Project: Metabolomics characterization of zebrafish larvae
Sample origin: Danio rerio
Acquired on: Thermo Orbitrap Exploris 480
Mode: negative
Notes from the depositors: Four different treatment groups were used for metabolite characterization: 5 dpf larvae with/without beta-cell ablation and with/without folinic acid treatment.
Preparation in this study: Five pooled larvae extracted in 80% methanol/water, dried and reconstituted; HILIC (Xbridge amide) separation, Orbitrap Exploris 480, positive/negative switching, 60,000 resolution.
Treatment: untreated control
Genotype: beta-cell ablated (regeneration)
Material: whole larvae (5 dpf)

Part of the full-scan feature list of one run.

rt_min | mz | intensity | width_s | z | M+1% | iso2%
1.10 | 155.866 | 5.5e4 | 6 | - | - | -
1.12 | 340.796 | 4.2e5 | 28 | 1 | 20 | 42
1.12 | 160.935 | 3.7e5 | 39 | - | - | -
1.12 | 338.795 | 3.4e5 | 28 | - | - | -
1.12 | 334.798 | 2.7e5 | 28 | - | - | -
1.12 | 339.796 | 2.3e5 | 28 | - | - | -
1.12 | 242.873 | 1.3e5 | 19 | - | - | -
1.12 | 179.038 | 1.3e5 | 12 | - | - | -
1.13 | 85.004 | 3.2e5 | 3 | - | - | -
1.13 | 100.934 | 3.1e5 | 4 | - | - | -
1.13 | 379.843 | 7.9e4 | 35 | - | - | -
1.14 | 140.986 | 4.1e5 | 68 | - | - | -
1.14 | 337.796 | 3.5e5 | 28 | - | - | -
1.14 | 182.989 | 2.9e5 | 67 | - | - | -
1.14 | 238.870 | 2.2e5 | 28 | - | - | -
1.14 | 169.834 | 2.1e5 | 26 | - | - | -
1.14 | 336.796 | 1.7e5 | 28 | - | - | -
1.14 | 382.843 | 1.2e5 | 36 | 1 | 21 | -
1.14 | 171.832 | 1.2e5 | 26 | - | - | -
1.14 | 832.607 | 9.8e4 | 54 | 1 | 52 | -
1.14 | 381.843 | 7.3e4 | 28 | - | - | -
1.14 | 846.623 | 5.9e4 | 10 | - | - | -
1.14 | 96.009 | 5.7e4 | 11 | - | - | -
1.15 | 118.918 | 1.5e5 | 10 | - | - | -
1.15 | 165.023 | 1.2e5 | 7 | - | - | -
1.15 | 91.004 | 1.1e5 | 11 | - | - | -
1.20 | 100.934 | 3.0e5 | 5 | - | - | -
1.20 | 96.970 | 2.9e5 | 20 | - | - | -
1.20 | 88.004 | 2.5e5 | 8 | - | - | -
1.20 | 167.837 | 1.7e5 | 26 | - | - | -
1.20 | 376.844 | 7.9e4 | 28 | - | - | -
1.21 | 95.025 | 2.0e5 | 7 | - | - | -
1.21 | 165.023 | 1.0e5 | 4 | - | - | -
1.21 | 115.004 | 7.0e4 | 15 | - | - | -
1.23 | 272.883 | 1.3e5 | 5 | - | - | -
1.23 | 196.994 | 7.7e4 | 5 | - | - | -
1.23 | 132.868 | 5.9e4 | 27 | - | - | -
1.24 | 79.030 | 3.4e5 | 7 | - | - | -
1.24 | 118.927 | 7.2e4 | 3 | - | - | -
1.28 | 238.913 | 9.1e4 | 25 | - | - | -
1.28 | 117.046 | 5.3e4 | 30 | - | - | -
1.31 | 88.004 | 3.5e5 | 16 | - | - | -
1.31 | 118.927 | 7.2e4 | 4 | - | - | -
1.33 | 120.032 | 2.0e5 | 8 | - | - | -
1.34 | 100.934 | 3.0e5 | 5 | - | - | -
1.34 | 191.108 | 2.2e5 | 41 | - | - | -
1.34 | 272.883 | 1.9e5 | 3 | - | - | -
1.34 | 218.963 | 1.4e5 | 3 | - | - | -
1.34 | 154.947 | 1.0e5 | 4 | - | - | -
1.34 | 304.979 | 7.7e4 | 5 | - | - | -
1.34 | 173.958 | 7.7e4 | 3 | - | - | -
1.34 | 286.912 | 6.3e4 | 3 | - | - | -
1.35 | 85.004 | 5.3e5 | 4 | - | - | -
1.35 | 104.025 | 2.3e5 | 3 | - | - | -
1.35 | 380.842 | 8.8e4 | 28 | - | - | -
1.36 | 102.010 | 1.1e5 | 13 | - | - | -
1.39 | 95.025 | 2.4e5 | 6 | - | - | -
1.40 | 104.025 | 2.6e5 | 4 | - | - | -
1.40 | 202.091 | 6.5e4 | 25 | - | - | -
1.43 | 244.985 | 6.3e4 | 40 | - | - | -
1.44 | 241.031 | 7.6e4 | 37 | - | - | -
1.44 | 316.890 | 6.3e4 | 7 | - | - | -
1.45 | 104.025 | 2.9e5 | 8 | 1 | 7 | -
1.46 | 187.024 | 1.3e5 | 40 | - | - | -
1.46 | 115.004 | 7.4e4 | 24 | - | - | -
1.48 | 100.961 | 7.7e4 | 28 | - | - | -
1.48 | 102.957 | 7.2e4 | 39 | - | - | -
1.50 | 100.934 | 3.5e5 | 3 | - | - | -
1.50 | 118.927 | 8.7e4 | 14 | - | - | -
1.51 | 172.958 | 5.9e5 | 4 | - | - | -
1.51 | 236.953 | 3.8e5 | 25 | - | - | -
1.51 | 79.030 | 3.4e5 | 6 | 1 | 6 | -
1.51 | 216.854 | 3.2e5 | 3 | - | - | -
1.51 | 195.906 | 2.1e5 | 9 | 1 | 9 | -
1.51 | 120.032 | 2.1e5 | 5 | - | - | -
1.51 | 272.883 | 2.1e5 | 4 | - | - | -
1.51 | 232.925 | 2.1e5 | 4 | - | - | -
1.51 | 124.002 | 2.0e5 | 15 | - | - | -
1.51 | 293.176 | 1.9e5 | 41 | - | - | -
1.51 | 171.027 | 1.4e5 | 43 | - | - | -
1.51 | 218.963 | 1.4e5 | 4 | - | - | -
1.51 | 202.965 | 1.1e5 | 39 | - | - | -
1.51 | 154.947 | 7.7e4 | 3 | - | - | -
1.51 | 196.903 | 6.8e4 | 4 | - | - | -
1.51 | 173.958 | 6.7e4 | 3 | - | - | -
1.51 | 162.982 | 6.6e4 | 41 | - | - | -
1.51 | 192.911 | 6.6e4 | 4 | - | - | -
1.51 | 310.902 | 6.4e4 | 3 | - | - | -
1.51 | 188.952 | 6.3e4 | 33 | - | - | -
1.51 | 232.979 | 6.0e4 | 4 | - | - | -
1.51 | 77.015 | 5.6e4 | 34 | - | - | -
1.51 | 384.845 | 5.4e4 | 10 | - | - | -
1.59 | 174.982 | 8.9e4 | 40 | - | - | -
1.59 | 118.927 | 8.8e4 | 6 | - | - | -
1.59 | 830.611 | 6.8e4 | 22 | - | - | -
1.59 | 237.952 | 5.8e4 | 13 | - | - | -
1.63 | 88.004 | 3.9e5 | 7 | 1 | 3 | -
1.63 | 114.934 | 1.5e5 | 8 | - | - | -
1.63 | 202.066 | 7.0e4 | 34 | - | - | -
1.66 | 173.004 | 1.5e5 | 37 | - | - | -
1.66 | 130.957 | 9.6e4 | 40 | - | - | -
1.66 | 175.001 | 5.7e4 | 37 | - | - | -
1.67 | 100.934 | 2.9e5 | 5 | - | - | -
1.67 | 135.895 | 2.7e5 | 39 | 1 | 7 | 32
1.67 | 145.973 | 1.4e5 | 3 | - | - | -
1.67 | 149.995 | 9.4e4 | 5 | - | - | -
1.69 | 208.935 | 2.5e5 | 12 | - | - | -
1.69 | 272.883 | 1.6e5 | 5 | - | - | -
1.69 | 210.932 | 1.0e5 | 12 | - | - | -
1.70 | 186.031 | 2.4e5 | 40 | - | - | -
1.70 | 145.973 | 1.6e5 | 4 | - | - | -
1.70 | 228.984 | 1.1e5 | 5 | 2 | 19 | -
1.70 | 160.999 | 8.4e4 | 37 | - | - | -
1.70 | 284.522 | 6.7e4 | 5 | - | - | -
1.70 | 373.567 | 5.6e4 | 3 | - | - | -
1.71 | 85.004 | 5.4e5 | 7 | - | - | -
1.74 | 232.925 | 1.9e5 | 5 | - | - | -
1.74 | 218.964 | 1.4e5 | 6 | - | - | -
1.74 | 173.957 | 6.4e4 | 6 | - | - | -
1.75 | 88.004 | 4.5e5 | 11 | - | - | -
1.75 | 109.986 | 2.0e5 | 42 | - | - | -
1.75 | 298.943 | 1.9e5 | 5 | - | - | -
1.75 | 117.042 | 1.3e5 | 8 | - | - | -
1.75 | 165.023 | 1.1e5 | 41 | - | - | -
1.75 | 106.986 | 6.1e4 | 9 | - | - | -
1.76 | 254.962 | 1.1e5 | 4 | - | - | -
1.76 | 453.066 | 9.9e4 | 6 | - | - | -
1.76 | 744.555 | 6.0e4 | 11 | - | - | -
1.77 | 251.969 | 9.5e4 | 6 | - | - | -
1.79 | 98.949 | 1.1e5 | 8 | - | - | -
1.79 | 94.013 | 9.8e4 | 7 | - | - | -
1.79 | 248.059 | 8.5e4 | 14 | - | - | -
1.79 | 530.068 | 6.6e4 | 4 | - | - | -
1.80 | 463.050 | 2.3e5 | 7 | - | - | -
1.80 | 210.064 | 2.1e5 | 7 | - | - | -
1.80 | 214.852 | 7.1e4 | 5 | - | - | -
1.80 | 432.969 | 6.1e4 | 5 | - | - | -
1.81 | 426.055 | 1.8e5 | 6 | - | - | -
1.81 | 199.996 | 6.0e4 | 5 | - | - | -
1.81 | 146.035 | 5.9e4 | 7 | - | - | -
1.82 | 196.049 | 4.6e5 | 6 | - | - | -
1.82 | 203.057 | 2.9e5 | 7 | - | - | -
1.82 | 525.326 | 2.3e5 | 5 | 1 | 35 | -
1.82 | 829.608 | 1.7e5 | 4 | - | - | -
1.82 | 337.076 | 1.4e5 | 4 | - | - | -
1.82 | 307.195 | 1.4e5 | 5 | - | - | -
1.82 | 215.038 | 1.3e5 | 5 | - | - | -
1.82 | 243.567 | 1.3e5 | 4 | - | - | -
1.83 | 337.206 | 3.6e5 | 6 | - | - | -
1.83 | 279.163 | 1.8e5 | 6 | - | - | -
1.83 | 321.211 | 1.8e5 | 6 | - | - | -
1.83 | 393.105 | 9.0e4 | 5 | - | - | -
1.83 | 489.278 | 7.8e4 | 9 | - | - | -
1.83 | 148.953 | 7.5e4 | 5 | - | - | -
1.83 | 243.008 | 7.0e4 | 6 | - | - | -
1.85 | 393.172 | 1.6e5 | 4 | - | - | -
1.85 | 623.345 | 1.4e5 | 4 | - | - | -
1.85 | 161.022 | 7.4e4 | 16 | - | - | -
1.85 | 651.376 | 6.0e4 | 4 | - | - | -
1.86 | 168.989 | 2.1e5 | 6 | - | - | -
1.86 | 102.010 | 1.6e5 | 96 | - | - | -
1.86 | 349.890 | 8.4e4 | 4 | - | - | -
1.86 | 337.185 | 7.4e4 | 5 | - | - | -
1.87 | 241.072 | 5.3e5 | 4 | 2 | 21 | -
1.87 | 189.041 | 5.2e5 | 5 | 2 | 21 | -
1.87 | 194.906 | 5.1e5 | 4 | - | - | -
1.87 | 397.227 | 4.8e5 | 5 | 1 | 27 | -
1.87 | 316.040 | 4.8e5 | 4 | - | - | -
1.87 | 507.315 | 4.5e5 | 6 | 1 | 37 | -
1.87 | 309.154 | 4.0e5 | 4 | - | - | -
1.87 | 279.127 | 3.8e5 | 5 | - | - | -
1.87 | 281.143 | 3.6e5 | 5 | - | - | -
1.87 | 307.159 | 3.5e5 | 4 | - | - | -
1.87 | 283.137 | 2.8e5 | 4 | - | - | -
1.87 | 301.112 | 2.7e5 | 6 | - | - | -
1.87 | 209.085 | 2.7e5 | 5 | - | - | -
1.87 | 323.169 | 2.5e5 | 4 | 1 | 19 | -
1.87 | 441.253 | 2.5e5 | 4 | - | - | -
1.87 | 425.258 | 2.4e5 | 4 | - | - | -
1.87 | 381.232 | 2.3e5 | 5 | - | - | -
1.87 | 245.049 | 2.2e5 | 4 | - | - | -
1.87 | 315.137 | 2.1e5 | 4 | - | - | -
1.87 | 266.588 | 2.0e5 | 5 | - | - | -
1.87 | 172.992 | 1.9e5 | 4 | - | - | -
1.87 | 179.883 | 1.9e5 | 8 | - | - | -
1.87 | 485.281 | 1.8e5 | 6 | - | - | -
1.87 | 328.921 | 1.7e5 | 5 | - | - | -
1.87 | 187.007 | 1.7e5 | 3 | - | - | -
1.87 | 305.024 | 1.7e5 | 2 | - | - | -
1.87 | 283.101 | 1.6e5 | 4 | - | - | -
1.87 | 249.077 | 1.6e5 | 3 | - | - | -
1.87 | 250.959 | 1.6e5 | 5 | - | - | -
1.87 | 637.360 | 1.6e5 | 4 | - | - | -
1.87 | 497.168 | 1.6e5 | 5 | - | - | -
1.87 | 295.137 | 1.5e5 | 4 | - | - | -
1.87 | 354.204 | 1.5e5 | 4 | - | - | -
1.87 | 379.061 | 1.4e5 | 4 | - | - | -
1.87 | 172.007 | 1.4e5 | 4 | - | - | -
1.87 | 310.947 | 1.4e5 | 4 | - | - | -
1.87 | 216.854 | 1.2e5 | 6 | - | - | -
1.87 | 269.085 | 1.1e5 | 4 | - | - | -
1.87 | 218.062 | 1.1e5 | 4 | - | - | -
1.87 | 379.156 | 1.1e5 | 6 | - | - | -
1.87 | 481.299 | 1.1e5 | 5 | - | - | -
1.87 | 183.013 | 1.1e5 | 6 | - | - | -
1.87 | 180.067 | 1.0e5 | 5 | - | - | -
1.87 | 269.122 | 1.0e5 | 6 | - | - | -
1.87 | 353.179 | 1.0e5 | 5 | - | - | -
1.87 | 293.107 | 9.6e4 | 4 | - | - | -
1.87 | 425.109 | 9.3e4 | 5 | - | - | -
1.87 | 255.088 | 9.1e4 | 5 | - | - | -
1.87 | 188.002 | 8.7e4 | 3 | - | - | -
1.87 | 469.284 | 8.2e4 | 3 | - | - | -
1.87 | 335.190 | 7.5e4 | 9 | - | - | -
1.87 | 149.995 | 7.3e4 | 14 | - | - | -
1.87 | 497.294 | 5.9e4 | 6 | - | - | -
1.87 | 367.158 | 5.3e4 | 4 | - | - | -
1.88 | 227.997 | 5.2e5 | 6 | - | - | -
1.88 | 79.030 | 4.0e5 | 25 | - | - | -
1.88 | 355.195 | 3.8e5 | 5 | - | - | -
1.88 | 495.315 | 3.7e5 | 6 | 1 | 30 | -
1.88 | 307.039 | 2.3e5 | 5 | - | - | -
1.88 | 162.982 | 7.5e4 | 8 | - | - | -
1.89 | 512.331 | 1.1e5 | 5 | - | - | -
1.89 | 110.000 | 6.3e4 | 12 | - | - | -
1.89 | 121.016 | 5.8e4 | 6 | - | - | -
1.91 | 255.070 | 1.2e5 | 4 | - | - | -
1.91 | 841.529 | 9.2e4 | 6 | 1 | 80 | -
1.92 | 236.096 | 4.1e5 | 4 | - | - | -
1.92 | 390.268 | 3.8e5 | 5 | 1 | 21 | -
1.92 | 511.274 | 2.4e5 | 7 | 1 | 37 | -
1.92 | 410.238 | 2.1e5 | 5 | 1 | 38 | -
1.92 | 394.170 | 1.5e5 | 6 | - | - | -
1.92 | 428.963 | 1.4e5 | 4 | - | - | -
1.92 | 499.310 | 1.3e5 | 5 | 1 | 53 | -
1.92 | 321.220 | 1.1e5 | 4 | - | - | -
1.92 | 94.005 | 9.5e4 | 45 | - | - | -
1.92 | 394.205 | 9.4e4 | 2 | - | - | -
1.92 | 277.181 | 9.1e4 | 6 | - | - | -
1.92 | 266.024 | 8.2e4 | 7 | - | - | -
1.92 | 203.002 | 7.6e4 | 6 | - | - | -
1.92 | 244.986 | 5.6e4 | 6 | - | - | -
1.93 | 382.206 | 5.1e5 | 4 | 1 | 15 | -
1.93 | 380.190 | 2.5e5 | 5 | - | - | -
1.93 | 180.879 | 2.1e5 | 8 | - | - | -
1.93 | 158.901 | 2.0e5 | 6 | - | - | -
1.93 | 374.237 | 1.7e5 | 6 | - | - | -
1.93 | 416.284 | 1.6e5 | 5 | - | - | -
1.93 | 524.306 | 1.5e5 | 5 | - | - | -
1.93 | 384.222 | 1.5e5 | 6 | - | - | -
1.93 | 211.054 | 1.3e5 | 7 | - | - | -
1.93 | 378.175 | 1.3e5 | 7 | - | - | -
1.93 | 339.127 | 1.1e5 | 7 | - | - | -
1.93 | 406.206 | 9.7e4 | 6 | - | - | -
1.93 | 241.054 | 8.7e4 | 9 | - | - | -
1.93 | 249.152 | 7.5e4 | 11 | - | - | -
1.93 | 174.982 | 7.4e4 | 48 | - | - | -
1.93 | 432.222 | 7.3e4 | 5 | - | - | -
1.93 | 311.096 | 7.1e4 | 6 | - | - | -
1.93 | 381.033 | 7.0e4 | 8 | - | - | -
1.93 | 330.164 | 6.7e4 | 11 | - | - | -
1.93 | 106.986 | 6.0e4 | 6 | - | - | -
1.94 | 356.190 | 5.9e5 | 6 | 1 | 21 | -
1.94 | 352.136 | 3.9e5 | 6 | 1 | 23 | 36
1.94 | 253.112 | 3.4e5 | 6 | - | - | -
1.94 | 213.964 | 3.4e5 | 6 | - | - | -
1.94 | 392.154 | 1.2e5 | 5 | - | - | -
1.94 | 155.906 | 9.5e4 | 6 | - | - | -
1.94 | 351.221 | 8.2e4 | 4 | - | - | -
1.94 | 338.143 | 6.7e4 | 5 | - | - | -
1.95 | 323.187 | 1.6e5 | 6 | - | - | -
1.97 | 178.880 | 5.0e5 | 9 | - | - | -
1.97 | 384.185 | 7.8e4 | 5 | - | - | -
1.97 | 112.988 | 6.5e4 | 11 | - | - | -
1.98 | 302.034 | 5.8e5 | 6 | 1 | 15 | -
1.98 | 269.131 | 4.3e5 | 6 | - | - | -
1.98 | 323.150 | 3.9e5 | 6 | 1 | 18 | -
1.98 | 349.061 | 3.4e5 | 5 | 1 | 16 | -
1.98 | 340.122 | 3.2e5 | 4 | 1 | 15 | -
1.98 | 352.158 | 3.0e5 | 6 | - | - | -
1.98 | 153.992 | 2.9e5 | 84 | - | - | -
1.98 | 279.160 | 2.5e5 | 6 | - | - | -
1.98 | 404.248 | 2.2e5 | 6 | - | - | -
1.98 | 450.232 | 2.0e5 | 7 | - | - | -
1.98 | 390.232 | 1.9e5 | 11 | - | - | -
1.98 | 350.175 | 1.7e5 | 6 | - | - | -
1.98 | 227.038 | 1.6e5 | 6 | - | - | -
1.98 | 458.222 | 1.4e5 | 4 | - | - | -
1.98 | 369.174 | 1.4e5 | 8 | - | - | -
1.98 | 366.138 | 1.1e5 | 6 | - | - | -
1.98 | 239.096 | 1.1e5 | 4 | - | - | -
1.98 | 255.124 | 1.1e5 | 4 | - | - | -
1.98 | 350.217 | 1.0e5 | 6 | - | - | -
1.98 | 346.112 | 1.0e5 | 4 | - | - | -
1.98 | 297.080 | 8.8e4 | 7 | - | - | -
1.98 | 432.279 | 8.4e4 | 5 | - | - | -
1.99 | 452.247 | 1.1e5 | 6 | - | - | -
1.99 | 237.113 | 6.4e4 | 4 | - | - | -
2.00 | 316.122 | 4.6e5 | 7 | 1 | 13 | -
2.00 | 424.216 | 4.0e5 | 5 | 1 | 23 | -
2.00 | 326.143 | 3.7e5 | 6 | 1 | 21 | -
2.00 | 454.227 | 3.3e5 | 5 | 1 | 28 | -
2.00 | 406.263 | 2.2e5 | 5 | 1 | 27 | -
2.00 | 428.248 | 1.8e5 | 6 | - | - | -
2.00 | 434.294 | 1.2e5 | 7 | - | - | -
2.00 | 245.804 | 1.1e5 | 3 | - | - | -
2.00 | 406.100 | 7.7e4 | 3 | - | - | -
2.00 | 420.279 | 7.6e4 | 6 | - | - | -
2.00 | 443.643 | 6.7e4 | 4 | - | - | -
2.00 | 148.907 | 6.4e4 | 10 | - | - | -
2.00 | 422.200 | 6.2e4 | 6 | - | - | -
2.00 | 267.196 | 6.0e4 | 4 | - | - | -
2.01 | 302.143 | 4.9e5 | 7 | 1 | 19 | -
2.01 | 316.739 | 4.4e5 | 11 | - | - | -
2.01 | 355.159 | 4.2e5 | 7 | 1 | 11 | -
2.01 | 314.107 | 3.9e5 | 6 | 1 | 12 | -
2.01 | 249.032 | 3.3e5 | 5 | - | - | -
2.01 | 227.830 | 2.6e5 | 6 | - | - | -
2.01 | 513.289 | 2.4e5 | 9 | 1 | 31 | -
2.01 | 271.228 | 2.0e5 | 4 | - | - | -
2.01 | 398.201 | 1.8e5 | 4 | - | - | -
2.01 | 769.529 | 1.7e5 | 6 | - | - | -
2.01 | 211.134 | 1.7e5 | 6 | - | - | -
2.01 | 257.176 | 1.6e5 | 4 | - | - | -
2.01 | 316.159 | 1.6e5 | 8 | - | - | -
2.01 | 188.986 | 1.3e5 | 6 | - | - | -
2.01 | 378.102 | 1.2e5 | 5 | - | - | -
2.01 | 337.740 | 1.2e5 | 4 | - | - | -
2.01 | 247.810 | 1.1e5 | 6 | - | - | -
2.01 | 146.908 | 1.1e5 | 13 | - | - | -
2.01 | 426.232 | 1.0e5 | 6 | - | - | -
2.01 | 360.128 | 9.1e4 | 5 | - | - | -
2.01 | 795.544 | 8.9e4 | 8 | - | - | -
2.01 | 277.145 | 7.7e4 | 10 | - | - | -
2.01 | 249.808 | 7.7e4 | 6 | - | - | -
2.01 | 268.040 | 7.5e4 | 5 | - | - | -
2.01 | 202.091 | 7.4e4 | 13 | - | - | -
2.01 | 339.145 | 7.1e4 | 11 | - | - | -
2.01 | 228.828 | 7.0e4 | 4 | - | - | -
2.01 | 248.060 | 6.9e4 | 15 | - | - | -
2.01 | 590.388 | 6.9e4 | 6 | - | - | -
2.01 | 157.087 | 5.8e4 | 16 | - | - | -
2.01 | 185.118 | 5.5e4 | 10 | - | - | -
2.02 | 213.023 | 5.0e5 | 6 | 1 | 14 | -
2.02 | 300.127 | 4.7e5 | 5 | - | - | -
2.02 | 255.087 | 4.3e5 | 9 | 1 | 17 | -
2.02 | 318.737 | 2.3e5 | 8 | - | - | -
2.02 | 426.196 | 1.4e5 | 5 | - | - | -
2.02 | 224.836 | 1.3e5 | 6 | - | - | -
2.02 | 402.232 | 8.1e4 | 8 | - | - | -
2.02 | 135.043 | 6.1e4 | 13 | - | - | -
2.02 | 161.045 | 5.5e4 | 11 | - | - | -
2.04 | 207.012 | 4.7e5 | 6 | - | - | -
2.04 | 376.566 | 4.1e5 | 6 | - | - | -
2.04 | 376.065 | 2.3e5 | 6 | - | - | -
2.04 | 392.248 | 2.2e5 | 7 | 1 | 30 | -
2.04 | 93.021 | 1.4e5 | 16 | - | - | -
2.04 | 375.563 | 8.2e4 | 6 | - | - | -
2.04 | 297.137 | 6.2e4 | 10 | - | - | -
2.04 | 241.108 | 5.3e4 | 8 | - | - | -
2.05 | 213.012 | 1.6e5 | 8 | - | - | -
2.05 | 295.808 | 6.0e4 | 6 | - | - | -
2.05 | 171.103 | 5.8e4 | 20 | - | - | -
2.06 | 357.174 | 3.4e5 | 6 | - | - | -
2.06 | 288.128 | 2.6e5 | 7 | - | - | -
2.06 | 325.166 | 2.6e5 | 6 | 1 | 25 | -
2.06 | 230.013 | 2.2e5 | 6 | - | - | -
2.06 | 349.939 | 2.0e5 | 6 | - | - | -
2.06 | 374.201 | 1.6e5 | 9 | - | - | -
2.06 | 312.091 | 1.4e5 | 6 | - | - | -
2.06 | 269.049 | 1.3e5 | 7 | - | - | -
2.06 | 500.105 | 7.4e4 | 6 | - | - | -
2.07 | 378.232 | 5.9e5 | 7 | 1 | 19 | -
2.07 | 346.169 | 4.3e5 | 11 | 1 | 20 | -
2.07 | 302.107 | 3.8e5 | 6 | - | - | -
2.07 | 273.186 | 3.1e5 | 6 | 1 | 27 | -
2.07 | 376.216 | 3.0e5 | 11 | - | - | -
2.07 | 126.031 | 2.8e5 | 6 | - | - | -
2.07 | 416.175 | 1.9e5 | 6 | - | - | -
2.07 | 314.939 | 1.5e5 | 6 | - | - | -
2.07 | 498.007 | 1.3e5 | 3 | - | - | -
2.07 | 651.200 | 1.1e5 | 4 | - | - | -
2.07 | 517.309 | 1.1e5 | 8 | - | - | -
2.07 | 295.122 | 1.1e5 | 11 | - | - | -
2.07 | 218.963 | 9.5e4 | 8 | - | - | -
2.07 | 298.112 | 9.2e4 | 8 | - | - | -
2.07 | 79.956 | 8.6e4 | 16 | - | - | -
2.07 | 232.925 | 8.3e4 | 19 | - | - | -
2.07 | 318.001 | 8.1e4 | 5 | - | - | -
2.07 | 501.035 | 8.0e4 | 4 | - | - | -
2.07 | 346.910 | 7.5e4 | 6 | - | - | -
2.07 | 126.029 | 7.4e4 | 9 | - | - | -
2.07 | 283.155 | 7.3e4 | 9 | - | - | -
2.07 | 396.185 | 7.0e4 | 8 | - | - | -
2.07 | 208.015 | 6.0e4 | 4 | - | - | -
2.09 | 370.169 | 3.1e5 | 6 | 1 | 26 | -
2.09 | 272.096 | 2.6e5 | 6 | - | - | -
2.09 | 362.090 | 2.0e5 | 5 | - | - | -
2.09 | 271.101 | 1.4e5 | 6 | - | - | -
2.09 | 361.588 | 1.0e5 | 6 | - | - | -
